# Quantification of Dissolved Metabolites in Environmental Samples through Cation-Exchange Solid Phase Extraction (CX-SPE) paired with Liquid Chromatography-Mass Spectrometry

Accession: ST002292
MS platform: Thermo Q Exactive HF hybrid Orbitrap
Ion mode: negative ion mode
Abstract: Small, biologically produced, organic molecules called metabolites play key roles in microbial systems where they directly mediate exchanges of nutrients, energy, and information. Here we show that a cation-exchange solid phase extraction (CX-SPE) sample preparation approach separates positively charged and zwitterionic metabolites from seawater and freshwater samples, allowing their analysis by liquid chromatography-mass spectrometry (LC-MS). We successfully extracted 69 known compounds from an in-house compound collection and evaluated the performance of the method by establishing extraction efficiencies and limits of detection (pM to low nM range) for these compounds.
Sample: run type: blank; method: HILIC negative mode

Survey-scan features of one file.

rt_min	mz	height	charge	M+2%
5.34	166.014	3.5e4	-	-
5.34	250.145	3.5e4	-	-
5.35	61.115	1.9e5	-	-
5.35	61.017	1.9e5	-	-
5.35	167.053	1.1e5	-	-
5.35	211.912	7.3e4	-	-
5.35	212.240	3.6e4	-	-
5.37	122.035	2.4e5	-	-
5.37	144.056	2.1e5	-	-
5.37	116.024	1.7e5	-	-
5.37	199.062	6.5e4	-	-
5.37	255.100	6.4e4	-	-
5.37	211.074	5.6e4	-	-
5.37	326.188	5.2e4	-	-
5.37	243.100	5.1e4	-	-
5.37	121.059	5.1e4	-	-
5.37	147.030	5.0e4	-	-
5.37	187.073	4.9e4	-	-
5.37	205.073	4.8e4	-	-
5.37	241.085	4.4e4	-	-
5.37	197.083	3.8e4	-	-
5.37	176.057	3.7e4	-	-
5.38	79.956	2.1e5	-	-
5.38	161.046	1.2e5	-	-
5.38	142.040	8.4e4	-	-
5.38	155.035	5.2e4	-	-
5.38	215.105	4.2e4	-	-
5.38	158.035	3.7e4	-	-
5.40	171.831	1.2e5	-	-
5.40	173.828	4.9e4	-	-
5.40	109.941	3.7e4	-	-
5.40	63.991	3.5e4	-	-
5.42	61.027	7.6e4	-	-
5.42	215.068	3.4e4	-	-
5.43	226.010	5.0e4	-	-
5.43	471.943	4.1e4	-	-
5.45	139.937	3.9e4	-	-
5.46	113.023	3.6e4	-	-
5.48	227.064	5.1e4	-	-
5.49	134.071	1.6e5	-	-
5.49	193.073	5.7e4	-	-
5.49	61.004	4.7e4	-	-
5.49	61.006	3.9e4	-	-
5.51	215.082	4.1e4	-	-
5.53	61.115	1.2e5	-	-
5.53	133.065	5.2e4	-	-
5.53	260.130	5.1e4	-	-
5.53	285.271	4.2e4	-	-
5.53	247.061	4.0e4	-	-
5.53	269.104	3.6e4	-	-
5.54	269.249	3.7e4	-	-
5.56	168.030	3.9e4	-	-
5.56	292.192	3.5e4	-	-
5.57	61.027	7.2e4	-	-
5.59	94.931	6.1e4	-	-
5.59	107.037	4.5e4	-	-
5.64	94.997	5.2e4	-	-
5.64	172.142	3.7e4	-	-
5.64	209.934	3.5e4	-	-
5.65	101.060	1.4e5	-	-
5.65	78.973	5.6e4	-	-
5.65	151.051	4.1e4	-	-
5.65	121.059	3.8e4	-	-
5.65	178.073	3.7e4	-	-
5.67	212.016	5.1e4	-	-
5.67	94.004	4.5e4	-	-
5.67	131.043	4.3e4	-	-
5.67	260.129	3.8e4	-	-
5.67	366.036	3.8e4	-	-
5.68	61.027	5.9e4	-	-
5.68	78.918	3.8e4	-	-
5.68	82.960	3.6e4	-	-
5.68	135.970	3.5e4	-	-
5.70	117.020	6.9e4	-	-
5.70	176.057	5.7e4	-	-
5.70	149.083	5.3e4	-	-
5.70	178.062	5.2e4	-	-
5.70	225.077	3.9e4	-	-
5.72	111.055	2.3e5	-	-
5.72	173.083	2.1e5	-	-
5.72	96.056	2.1e5	-	-
5.72	175.062	2.0e5	-	-
5.72	172.062	2.0e5	-	-
5.72	177.078	2.0e5	-	-
5.72	134.071	1.9e5	-	-
5.72	121.040	1.7e5	-	-
5.72	161.083	1.6e5	-	-
5.72	198.078	1.6e5	-	-
5.72	149.046	1.5e5	-	-
5.72	162.078	1.5e5	-	-
5.72	123.067	1.5e5	-	-
5.72	69.008	1.3e5	-	-
5.72	202.073	1.2e5	-	-
5.72	184.062	1.1e5	-	-
5.72	104.024	9.5e4	-	-
5.72	151.062	9.4e4	-	-
5.72	165.078	9.0e4	-	-
5.72	227.058	8.6e4	-	-
5.72	160.062	8.5e4	-	-
5.72	148.062	7.9e4	-	-
